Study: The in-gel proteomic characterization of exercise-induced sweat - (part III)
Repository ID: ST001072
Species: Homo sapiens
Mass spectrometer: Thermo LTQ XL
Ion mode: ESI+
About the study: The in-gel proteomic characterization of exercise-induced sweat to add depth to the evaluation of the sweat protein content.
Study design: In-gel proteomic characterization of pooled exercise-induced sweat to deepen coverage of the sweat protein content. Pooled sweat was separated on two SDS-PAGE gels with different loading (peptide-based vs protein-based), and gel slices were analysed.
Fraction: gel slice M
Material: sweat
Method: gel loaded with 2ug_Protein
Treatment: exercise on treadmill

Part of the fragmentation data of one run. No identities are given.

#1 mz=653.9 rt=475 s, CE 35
strong (>30%): 538.9 540.0 558.8 559.9
medium (5-30%): 465.3 465.9 482.9 488.1 522.9 535.1 588.9 596.5 607.3 622.9 634.9
weak (<5%): 439.0 557.1 567.0 653.9

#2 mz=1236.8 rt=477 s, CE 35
strong (>30%): 1048.4 1142.8
medium (5-30%): 882.9 898.5 923.2 977.0 992.8 1046.8 1066.1 1086.7 1104.7 1122.3 1123.0 1138.9 1141.9 1160.4 1163.6 1194.4 1217.6
weak (<5%): 1010.2 1106.5 1218.7

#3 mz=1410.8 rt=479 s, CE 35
strong (>30%): 1316.0 1316.7
medium (5-30%): 994.8 1075.2 1078.3 1150.5 1201.5 1222.7 1265.8 1296.6 1297.3 1313.5 1332.3 1334.2 1351.8 1356.9 1374.1 1392.2
weak (<5%): 1003.1 1244.8 1351.2 1355.1

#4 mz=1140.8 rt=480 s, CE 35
strong (>30%): 1045.9 1046.8
medium (5-30%): 692.8 894.9 896.9 932.7 952.8 966.6 970.3 990.8 1008.7 1010.3 1028.9 1044.9 1061.8 1064.8 1067.9 1082.0 1086.8 1104.9 1121.2
weak (<5%): 1083.7

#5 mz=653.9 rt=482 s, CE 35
strong (>30%): 538.9 540.1 559.1 560.1 636.0
medium (5-30%): 428.7 465.4 468.1 518.8 525.9 558.4 565.6 575.2 576.2 577.0 596.9 611.1 634.2 635.1
weak (<5%): 368.5 446.0 578.2

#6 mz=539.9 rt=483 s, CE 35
strong (>30%): 522.7
medium (5-30%): 445.9 523.8
weak (<5%): 539.6

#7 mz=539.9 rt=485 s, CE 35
strong (>30%): 522.8
medium (5-30%): 445.9 523.8

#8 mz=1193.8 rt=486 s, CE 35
strong (>30%): 1004.9 1099.0 1099.9 1174.9
medium (5-30%): 964.7 985.0 986.0 997.1 1006.1 1027.9 1061.0 1078.9 1080.2 1088.1 1096.7 1100.9 1116.3 1117.9 1118.7 1157.2 1172.8 1176.1

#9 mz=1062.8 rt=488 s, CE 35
strong (>30%): 968.9
medium (5-30%): 802.8 874.9 896.2 948.8 968.2 986.4 987.3 1044.7
weak (<5%): 708.8 731.1 732.8 742.6 874.2 897.0 966.0 1024.4

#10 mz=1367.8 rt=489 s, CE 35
strong (>30%): 1252.8 1272.6
medium (5-30%): 1020.4 1106.7 1179.0 1253.8 1273.7 1290.7 1308.9
weak (<5%): 1177.9 1196.9 1347.9

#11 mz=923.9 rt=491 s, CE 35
strong (>30%): 808.9 809.8 827.0 829.0 829.9 905.2
medium (5-30%): 675.9 696.8 715.3 734.8 757.2 800.8 849.8 850.7 857.5 866.4 867.3 876.2 887.8 901.9 904.3 905.9

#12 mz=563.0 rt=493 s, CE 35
strong (>30%): 545.0
weak (<5%): 563.1

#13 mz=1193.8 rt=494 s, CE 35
strong (>30%): 950.6 1057.0 1078.8 1098.7 1099.7 1137.5 1174.7
medium (5-30%): 752.3 908.9 952.5 965.5 982.6 999.5 1027.7 1035.3 1079.9 1089.1 1117.7 1120.1 1138.9 1173.1 1175.9

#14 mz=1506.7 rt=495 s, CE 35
strong (>30%): 1317.9 1373.6 1391.8 1412.7 1470.5
medium (5-30%): 1233.0 1243.2 1244.6 1246.9 1278.0 1296.2 1318.7 1337.8 1339.1 1392.9 1411.7 1444.3 1452.7 1459.1 1487.3
weak (<5%): 1163.8

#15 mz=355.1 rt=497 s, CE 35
strong (>30%): 267.0
medium (5-30%): 284.9 336.9
weak (<5%): 339.2

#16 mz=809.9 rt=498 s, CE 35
strong (>30%): 791.9 792.8
medium (5-30%): 696.9 716.9 753.4 774.9 809.8
weak (<5%): 696.0 744.8 793.7

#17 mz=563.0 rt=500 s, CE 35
strong (>30%): 545.0
medium (5-30%): 563.0

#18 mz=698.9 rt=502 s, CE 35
strong (>30%): 585.2 604.9
medium (5-30%): 584.6 603.2 604.2 680.1 680.9
weak (<5%): 586.9 602.4 621.2 622.2

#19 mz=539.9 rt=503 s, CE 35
strong (>30%): 522.8
medium (5-30%): 445.9 523.9
weak (<5%): 447.0 539.7

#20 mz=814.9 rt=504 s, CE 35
strong (>30%): 700.9 721.0
medium (5-30%): 606.9

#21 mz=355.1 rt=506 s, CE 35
strong (>30%): 267.1
medium (5-30%): 284.9 337.0
weak (<5%): 339.1

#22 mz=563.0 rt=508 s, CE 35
strong (>30%): 545.0
medium (5-30%): 562.9

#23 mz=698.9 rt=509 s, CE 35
strong (>30%): 585.1 605.0
medium (5-30%): 584.4 602.9 604.4 621.8 680.9
weak (<5%): 622.5 679.7 689.9 698.7

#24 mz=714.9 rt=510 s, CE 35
strong (>30%): 601.0
medium (5-30%): 621.0

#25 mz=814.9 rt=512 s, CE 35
strong (>30%): 701.0 721.2
medium (5-30%): 607.0 720.6

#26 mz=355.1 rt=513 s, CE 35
strong (>30%): 267.0
medium (5-30%): 284.9 337.1
weak (<5%): 339.1

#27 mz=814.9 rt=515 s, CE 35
strong (>30%): 701.0 721.0
medium (5-30%): 607.0

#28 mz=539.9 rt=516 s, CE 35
strong (>30%): 522.8
medium (5-30%): 445.9 523.9

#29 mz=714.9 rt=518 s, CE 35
strong (>30%): 601.0
medium (5-30%): 620.9

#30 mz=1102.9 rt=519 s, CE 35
strong (>30%): 989.0 1009.0 1026.6
medium (5-30%): 702.7 771.0 914.9 936.6 969.8 971.1 998.5 1006.8 1007.7 1009.9 1011.7 1045.4 1056.6 1084.7
weak (<5%): 777.9 906.7 950.6 987.9 1055.9
